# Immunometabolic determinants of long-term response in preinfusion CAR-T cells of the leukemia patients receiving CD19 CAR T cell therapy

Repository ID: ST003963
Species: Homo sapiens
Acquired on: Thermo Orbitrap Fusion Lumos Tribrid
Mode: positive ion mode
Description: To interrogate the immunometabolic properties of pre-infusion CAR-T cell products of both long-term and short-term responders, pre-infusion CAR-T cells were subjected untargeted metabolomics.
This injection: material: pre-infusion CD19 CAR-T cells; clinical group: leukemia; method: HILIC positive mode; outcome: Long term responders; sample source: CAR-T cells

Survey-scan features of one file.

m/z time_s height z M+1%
132.056 118 2.6e5 - -
146.071 118 2.3e5 - -
174.090 118 2.3e5 - -
174.077 118 2.2e5 - -
172.087 118 1.6e5 - -
185.082 118 1.5e5 - -
199.169 118 1.5e5 - -
137.132 118 1.5e5 - -
151.061 118 1.4e5 - -
176.101 118 1.2e5 - -
137.082 119 1.1e6 - -
138.103 119 1.1e6 1 9
107.060 119 7.9e5 - -
243.135 119 4.0e5 - -
221.103 119 2.5e5 - -
139.098 119 2.3e5 - -
83.024 119 1.5e5 - -
101.060 119 1.1e5 - -
186.077 120 1.3e5 - -
162.077 120 1.3e5 - -
195.102 120 1.3e5 - -
124.083 121 3.9e5 - -
178.986 121 2.2e5 - -
203.220 121 1.3e5 - -
174.149 121 5.4e5 - -
298.097 121 3.8e5 - -
705.583 121 1.7e5 - -
784.583 121 1.5e5 - -
109.065 121 1.3e5 - -
154.086 121 1.1e5 - -
396.347 121 1.0e5 - -
256.264 122 1.1e5 - -
74.060 123 1.3e6 - -
100.063 123 1.2e6 - -
165.077 123 8.3e5 - -
126.066 123 5.9e5 - -
98.047 123 5.3e5 - -
124.051 123 4.6e5 - -
164.118 123 4.6e5 - -
162.090 123 3.9e5 - -
220.119 123 3.9e5 - -
124.094 123 3.2e5 - -
112.063 123 2.8e5 - -
178.134 123 2.8e5 - -
139.098 123 2.8e5 - -
167.081 123 2.2e5 - -
96.064 123 1.9e5 - -
126.092 123 1.6e5 - -
178.085 123 1.2e5 - -
163.061 123 1.2e5 - -
216.088 123 1.1e5 - -
180.113 123 1.0e5 - -
124.092 123 5.5e5 - -
164.101 123 3.9e5 - -
84.044 123 2.5e5 - -
96.056 124 8.6e5 - -
137.090 124 1.6e5 - -
136.051 124 1.3e5 - -
230.104 124 1.2e5 - -
94.053 124 1.1e5 - -
257.115 124 1.1e5 - -
98.984 124 1.2e5 - -
240.124 124 1.0e5 - -
239.114 125 2.0e5 - -
203.112 125 1.5e5 - -
212.093 125 1.5e5 - -
113.107 126 9.6e5 - -
233.151 126 2.4e5 - -
250.144 126 1.5e5 - -
184.002 126 1.5e5 - -
208.155 126 1.4e5 - -
202.089 126 1.4e5 - -
234.135 126 1.2e5 - -
80.131 126 1.0e5 - -
139.098 126 2.6e5 - -
178.285 126 1.9e5 - -
153.102 126 1.1e5 - -
259.130 127 1.3e5 - -
196.108 127 1.3e5 - -
703.574 128 1.2e6 - -
126.111 128 1.8e5 - -
297.157 128 1.5e5 - -
400.342 128 1.5e5 - -
244.119 128 1.2e5 - -
309.157 128 1.2e5 - -
611.185 128 1.2e5 - -
174.103 128 1.1e5 - -
204.138 128 1.1e5 - -
282.279 129 3.6e5 - -
360.362 129 3.4e5 - -
154.123 129 1.5e5 - -
197.001 129 1.4e5 - -
194.104 129 1.2e5 - -
233.115 129 1.0e5 - -
75.055 130 1.4e5 - -
149.095 130 2.8e5 - -
89.035 131 1.2e5 - -
332.331 132 5.9e5 1 33
74.098 132 2.8e5 - -
196.145 132 2.6e5 - -
142.123 132 1.3e5 - -
208.999 132 1.2e5 - -
213.113 132 1.2e5 - -
178.284 132 1.1e5 - -
256.264 132 1.1e5 - -
238.144 132 1.1e5 - -
195.123 132 9.4e5 1 10
207.017 132 8.5e5 - -
144.982 132 8.5e5 - -
193.002 132 8.4e5 - -
127.087 132 8.1e5 - -
165.991 132 4.8e5 - -
170.118 132 4.7e5 - -
214.144 132 4.2e5 - -
194.997 132 3.8e5 - -
146.980 132 3.7e5 - -
228.020 132 3.3e5 - -
209.013 132 3.3e5 - -
250.025 132 3.2e5 - -
124.076 132 2.7e5 - -
524.371 132 2.6e5 - -
179.118 132 2.3e5 - -
196.133 132 2.2e5 - -
300.290 132 2.1e5 - -
115.075 132 2.0e5 - -
211.993 132 2.0e5 - -
123.117 132 1.8e5 - -
276.196 132 1.8e5 - -
167.986 132 1.7e5 - -
194.117 132 1.5e5 - -
184.002 132 1.5e5 - -
73.076 132 1.4e5 - -
336.326 132 1.4e5 - -
184.073 132 1.3e5 - -
105.070 132 1.3e5 - -
250.988 132 1.2e5 - -
275.095 132 1.2e5 - -
318.191 132 1.1e5 - -
267.159 132 1.1e5 - -
164.107 132 1.0e5 - -
200.201 132 1.0e5 - -
304.300 133 1.3e6 - -
115.087 133 1.2e6 - -
98.079 133 3.9e5 - -
108.081 133 2.1e5 - -
183.102 133 1.6e5 - -
167.107 133 1.6e5 - -
212.128 133 1.5e5 - -
128.107 133 1.5e5 - -
396.347 133 1.4e5 - -
211.133 133 1.3e5 - -
109.065 133 1.3e5 - -
538.164 133 1.2e5 - -
90.091 133 1.1e5 - -
189.123 133 1.1e5 - -
227.212 133 1.1e5 - -
283.175 133 1.1e5 - -
139.098 134 2.1e5 - -
153.091 134 1.7e5 - -
83.049 134 1.4e5 - -
230.004 134 1.1e5 - -
124.092 135 4.4e5 - -
98.073 135 1.8e5 - -
100.063 135 7.4e5 - -
124.092 135 4.6e5 - -
98.047 135 4.0e5 - -
82.052 135 3.6e5 - -
124.094 135 1.8e5 - -
305.303 136 2.7e5 - -
182.081 136 1.1e5 - -
175.108 136 1.0e5 - -
155.974 137 7.5e5 - -
214.988 137 3.9e5 - -
139.098 137 2.5e5 - -
98.075 137 2.0e5 - -
196.108 137 1.6e5 - -
106.078 137 1.4e5 - -
94.052 137 1.3e5 - -
125.096 137 1.3e5 - -
675.543 137 1.1e5 - -
116.090 137 1.0e5 - -
126.094 137 1.0e5 - -
225.135 137 1.0e5 - -
96.056 138 8.3e5 - -
96.064 138 1.5e5 - -
139.061 138 1.2e5 - -
270.316 138 1.7e5 - -
577.518 138 1.4e5 - -
113.060 138 1.2e5 - -
247.130 138 1.1e5 - -
184.002 138 1.1e5 - -
127.106 138 1.0e5 - -
155.974 139 6.0e5 - -
197.001 139 4.6e5 - -
154.977 139 1.1e5 - -
289.257 139 1.5e5 - -
161.092 139 1.1e5 - -
139.112 139 1.0e5 - -
86.079 140 8.6e5 - -
192.124 140 6.1e5 - -
84.056 140 5.9e5 - -
242.284 140 4.2e5 - -
184.108 140 3.2e5 - -
111.079 140 2.7e5 - -
203.104 140 2.4e5 - -
167.129 140 2.2e5 - -
180.124 140 1.3e5 - -
194.140 140 1.3e5 - -
284.162 140 1.3e5 - -
272.162 140 1.3e5 - -
309.157 140 1.2e5 - -
195.088 140 1.2e5 - -
153.102 140 1.2e5 - -
496.339 140 1.0e5 - -
212.093 140 1.2e5 - -
214.109 141 3.4e5 - -
173.082 141 3.0e5 - -
186.077 141 1.1e5 - -
162.086 142 1.5e5 - -
98.075 143 1.7e5 - -
82.065 143 2.3e5 - -
113.034 143 2.0e5 - -
150.066 143 1.8e5 - -
208.108 143 1.0e5 - -
101.035 144 8.7e5 - -
124.093 144 3.1e5 - -
74.098 144 2.6e5 - -
86.073 144 1.6e5 - -
204.138 144 1.2e5 - -
783.572 144 1.2e5 - -
127.123 144 1.1e5 - -
98.068 145 1.1e5 - -
368.352 145 3.4e5 - -
208.999 145 1.6e5 - -
211.133 145 1.2e5 - -
142.123 145 1.1e5 - -
115.086 146 1.2e6 - -
222.149 146 4.0e5 - -
170.081 146 3.3e5 - -
346.132 146 3.0e5 - -
130.086 146 2.9e5 - -
144.077 146 2.8e5 - -
265.163 146 2.8e5 - -
342.337 146 2.4e5 - -
366.336 146 1.8e5 - -
339.185 146 1.7e5 - -
113.046 146 1.6e5 - -
244.131 146 1.5e5 - -
290.160 146 1.4e5 - -
284.162 146 1.4e5 - -
165.091 146 1.3e5 - -
193.122 146 1.2e5 - -
611.185 146 1.2e5 - -
119.085 146 1.1e5 - -
155.974 146 9.1e5 - -
190.109 146 9.0e5 - -
214.988 146 4.9e5 - -
83.024 146 1.6e5 - -
162.077 146 1.6e5 - -
203.112 146 1.5e5 - -
269.151 146 1.2e5 - -
138.103 147 1.2e6 - -
96.068 147 7.4e5 - -
121.063 147 7.0e5 - -
139.074 147 5.5e5 - -
181.108 147 5.5e5 - -
125.084 147 5.0e5 - -
137.095 147 3.8e5 - -
149.095 147 3.7e5 - -
197.103 147 3.4e5 - -
162.090 147 3.2e5 - -
99.068 147 2.9e5 - -
221.103 147 2.6e5 - -
97.063 147 2.4e5 - -
108.068 147 2.0e5 - -
207.124 147 1.4e5 - -
135.079 147 8.0e5 - -
200.093 147 7.7e5 - -
152.082 147 7.4e5 - -
120.056 147 6.0e5 - -
189.114 147 5.4e5 - -
147.067 147 3.5e5 - -
139.098 147 3.0e5 - -
191.093 147 2.7e5 - -
178.134 147 2.0e5 - -
132.056 147 1.6e5 - -
202.089 147 1.4e5 - -
205.108 147 1.4e5 - -
240.124 147 1.2e5 - -
180.113 147 1.1e5 - -
178.085 147 1.1e5 - -
254.115 148 1.3e5 - -
115.087 150 1.1e6 - -
178.283 150 2.1e5 - -
201.069 150 1.3e5 - -
257.114 150 1.3e5 - -
151.112 150 1.1e5 - -
184.002 150 1.1e5 - -
180.138 150 1.0e5 - -
92.037 151 3.4e5 - -
139.097 151 2.0e5 - -
141.091 151 1.3e5 - -
242.140 151 1.2e5 - -
250.130 151 1.1e5 - -
112.050 152 9.0e5 - -
155.974 152 7.6e5 - -
135.079 152 5.9e5 - -
214.988 152 5.4e5 - -
82.048 152 5.2e5 - -
124.092 152 4.6e5 - -
124.083 152 4.4e5 - -
133.063 152 1.5e5 - -
87.080 152 1.2e5 - -
88.039 152 1.1e5 - -
199.169 152 1.0e5 - -
538.163 153 1.0e5 - -
111.066 153 2.0e5 - -
154.061 153 1.5e5 - -
138.102 154 1.1e6 - -
98.079 154 3.6e5 - -
139.098 154 2.2e5 - -
146.071 154 2.0e5 - -
105.045 154 1.9e5 - -
174.090 154 1.8e5 - -
202.089 154 1.6e5 - -
230.004 154 1.4e5 - -
267.159 154 1.2e5 - -
344.228 154 1.0e5 - -
195.102 155 1.2e5 - -
166.109 155 1.0e5 - -
87.044 155 1.2e5 - -
380.264 155 1.1e5 - -
372.243 156 5.3e5 1 28
288.290 156 2.6e5 - -
310.330 156 1.6e5 - -
161.092 156 1.5e5 - -
168.982 156 1.3e5 - -
188.228 156 1.2e5 - -
162.077 156 1.0e5 - -
178.284 156 2.4e5 - -
245.115 156 1.6e5 - -
194.104 156 1.2e5 - -
522.355 156 1.2e5 - -
176.102 156 1.0e5 - -
96.068 157 7.8e5 - -
99.068 157 2.6e5 - -
124.082 157 4.2e5 - -
124.091 157 3.4e5 - -
124.093 157 2.5e5 - -
309.327 158 4.1e5 - -
109.101 158 2.4e5 - -
200.128 158 1.1e5 - -
168.102 158 1.1e5 - -
96.064 159 1.5e5 - -
141.079 159 1.4e5 - -
157.133 159 1.3e5 - -
194.997 159 3.2e5 - -
297.157 159 1.6e5 - -
283.141 159 1.5e5 - -
202.228 159 1.5e5 - -
202.089 159 1.5e5 - -
300.290 159 1.4e5 - -
251.185 159 1.2e5 - -
196.108 159 1.1e5 - -
250.130 159 1.1e5 - -
240.124 159 1.1e5 - -
115.087 160 1.3e6 - -
127.087 160 8.1e5 - -
132.102 160 4.9e5 - -
364.142 160 3.5e5 - -
172.108 160 2.1e5 - -
71.060 160 1.4e5 - -
258.146 160 1.3e5 - -
81.045 160 1.0e6 - -
178.123 160 2.5e5 - -
663.454 160 2.3e5 - -
274.274 160 1.8e5 - -
400.342 160 1.4e5 - -
145.076 160 1.4e5 - -
675.543 160 1.4e5 - -
701.558 160 1.3e5 - -
705.582 160 1.2e5 - -
308.186 160 1.2e5 - -
354.337 160 1.2e5 - -
244.131 160 1.2e5 - -
258.206 160 1.2e5 - -
140.107 160 1.1e5 - -
266.106 160 1.0e5 - -
153.077 162 2.2e5 - -
111.092 162 1.3e6 - -
153.113 162 8.2e5 - -
281.295 162 5.1e5 1 17
194.140 162 1.5e5 - -
525.374 162 1.2e5 - -
147.055 162 1.2e5 - -
295.141 162 1.1e5 - -
358.228 163 4.8e5 - -
766.574 163 1.5e5 - -
272.162 163 1.1e5 - -
197.001 164 2.3e5 - -
